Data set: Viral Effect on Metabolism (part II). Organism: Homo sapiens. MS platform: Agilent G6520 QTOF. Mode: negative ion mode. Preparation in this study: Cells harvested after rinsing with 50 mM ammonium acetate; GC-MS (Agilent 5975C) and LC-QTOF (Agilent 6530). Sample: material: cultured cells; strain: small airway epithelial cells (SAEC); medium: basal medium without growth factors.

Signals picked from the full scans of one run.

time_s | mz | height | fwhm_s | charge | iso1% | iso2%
786 | 102.056 | 5.0e3 | 11 | - | - | -
786 | 390.991 | 4.5e3 | 11 | 1 | 15 | 22
786 | 369.010 | 4.0e3 | 10 | 1 | 15 | 19
786 | 544.052 | 3.6e3 | 10 | 1 | 26 | -
789 | 831.135 | 5.2e3 | 9 | 1 | 31 | 12
791 | 540.052 | 3.0e4 | 12 | 1 | 20 | 5
792 | 662.100 | 2.4e4 | 12 | 1 | 26 | 8
793 | 562.034 | 7.4e3 | 11 | 1 | 19 | 7
793 | 578.008 | 4.1e3 | 12 | 1 | 25 | 17
802 | 247.047 | 5.6e3 | 143 | - | - | -
804 | 188.939 | 5.1e3 | 61 | - | - | -
809 | 249.026 | 3.7e3 | 18 | - | - | -
811 | 1176.232 | 4.9e3 | 4 | 1 | 33 | -
814 | 204.913 | 8.0e3 | 84 | - | - | -
821 | 138.941 | 8.8e3 | 89 | - | - | -
834 | 220.887 | 5.4e3 | 78 | - | - | -
835 | 416.269 | 5.0e3 | 144 | - | - | -
838 | 275.121 | 4.9e3 | 11 | 1 | 15 | -
838 | 459.310 | 3.6e3 | 162 | - | - | -
850 | 249.025 | 4.2e3 | 83 | - | - | -
852 | 285.046 | 3.5e3 | 143 | 1 | 19 | -
858 | 487.282 | 3.4e3 | 91 | - | - | -
884 | 651.114 | 1.1e4 | 11 | 1 | 31 | 21
884 | 143.046 | 7.8e3 | 13 | - | - | -
884 | 128.036 | 6.0e3 | 14 | - | - | -
884 | 673.096 | 5.1e3 | 13 | 1 | 38 | 25
884 | 177.041 | 4.8e3 | 144 | - | - | -
884 | 657.122 | 4.3e3 | 12 | 1 | 36 | 18
884 | 288.065 | 4.2e3 | 14 | 1 | 20 | -
884 | 254.076 | 4.1e3 | 12 | 1 | 20 | -
885 | 306.077 | 7.2e5 | 13 | 1 | 12 | 6
885 | 328.058 | 5.8e4 | 15 | 1 | 12 | 6
885 | 344.031 | 3.7e4 | 15 | 1 | 14 | 14
885 | 635.140 | 1.6e4 | 10 | 1 | 28 | 15
885 | 366.013 | 1.1e4 | 17 | 1 | 17 | 18
885 | 350.039 | 7.4e3 | 18 | - | - | -
885 | 260.089 | 3.1e3 | 13 | - | - | -
886 | 272.088 | 2.8e4 | 13 | 1 | 15 | -
886 | 381.987 | 4.2e3 | 16 | - | - | -
886 | 228.098 | 4.1e3 | 15 | 1 | 15 | -
886 | 695.077 | 2.9e3 | 12 | - | - | -
900 | 345.080 | 1.6e4 | 10 | 1 | 19 | 15
900 | 248.972 | 1.0e4 | 62 | - | - | -
900 | 367.061 | 4.5e3 | 11 | - | - | -
900 | 383.035 | 3.3e3 | 10 | - | - | -
901 | 172.036 | 1.7e4 | 10 | 2 | 18 | -
904 | 249.020 | 3.7e3 | 12 | - | - | -
913 | 253.021 | 4.3e3 | 143 | - | - | -
913 | 338.084 | 4.0e3 | 11 | 1 | 22 | -
913 | 232.926 | 3.0e3 | 7 | - | - | -
915 | 581.368 | 5.3e3 | 535 | - | - | -
920 | 351.011 | 3.1e3 | 12 | - | - | -
921 | 329.030 | 1.2e4 | 12 | 1 | 14 | -
921 | 232.924 | 3.8e3 | 50 | 1 | 24 | 17
925 | 188.056 | 1.5e4 | 10 | 1 | 15 | -
925 | 218.067 | 4.3e3 | 10 | - | - | -
927 | 174.044 | 6.1e3 | 7 | - | - | -
929 | 238.978 | 3.8e3 | 15 | - | - | -
929 | 130.993 | 3.2e3 | 18 | - | - | -
930 | 161.046 | 1.1e4 | 10 | 1 | 6 | -
931 | 129.020 | 4.1e3 | 9 | - | - | -
932 | 353.049 | 4.5e3 | 12 | 1 | 26 | -
933 | 147.030 | 1.3e4 | 10 | 1 | 8 | -
937 | 133.014 | 9.9e4 | 10 | 1 | 5 | 1
937 | 115.004 | 2.3e4 | 10 | 1 | 5 | -
937 | 117.018 | 3.3e3 | 10 | - | - | -
939 | 71.014 | 4.4e3 | 11 | - | - | -
940 | 188.981 | 4.3e3 | 14 | - | - | -
941 | 112.040 | 4.0e3 | 10 | - | - | -
946 | 606.073 | 2.7e4 | 11 | 1 | 20 | 7
947 | 171.006 | 6.6e3 | 11 | - | - | -
947 | 628.054 | 5.0e3 | 10 | 1 | 22 | -
947 | 229.012 | 4.9e3 | 12 | - | - | -
947 | 644.028 | 2.9e3 | 12 | 1 | 25 | 17
952 | 289.033 | 4.9e3 | 13 | 1 | 12 | 20
953 | 265.042 | 2.8e4 | 12 | - | - | -
954 | 565.046 | 2.9e4 | 11 | 1 | 17 | 7
954 | 259.022 | 1.2e4 | 16 | 1 | 11 | -
954 | 587.028 | 4.3e3 | 12 | 1 | 22 | -
960 | 425.079 | 4.0e3 | 12 | 1 | 24 | 16
961 | 322.044 | 9.1e3 | 11 | 1 | 16 | -
964 | 408.280 | 2.9e3 | 210 | - | - | -
971 | 323.028 | 1.4e4 | 11 | 1 | 12 | 4
974 | 346.055 | 1.2e5 | 11 | 1 | 14 | 3
974 | 368.036 | 1.2e4 | 11 | - | - | -
974 | 384.011 | 7.3e3 | 11 | 1 | 18 | 10
974 | 693.117 | 3.6e3 | 9 | 1 | 31 | -
974 | 134.047 | 3.1e3 | 11 | 1 | 11 | -
977 | 512.081 | 3.6e3 | 9 | 1 | 27 | -
977 | 534.062 | 2.9e3 | 9 | 1 | 26 | -
980 | 165.019 | 7.5e5 | 17 | 1 | 8 | 1
980 | 121.030 | 7.0e5 | 17 | 1 | 7 | 1
980 | 353.027 | 1.9e4 | 10 | 1 | 18 | 4
980 | 187.001 | 1.7e4 | 13 | 1 | 11 | -
980 | 143.012 | 3.4e3 | 14 | 1 | 12 | -
981 | 77.040 | 4.5e4 | 17 | 1 | 8 | -
981 | 202.975 | 8.5e3 | 13 | 1 | 8 | 9
990 | 588.072 | 3.3e3 | 12 | - | - | -
992 | 604.068 | 3.8e3 | 11 | 1 | 24 | -
1000 | 982.995 | 1.8e4 | 4 | 1 | 20 | -
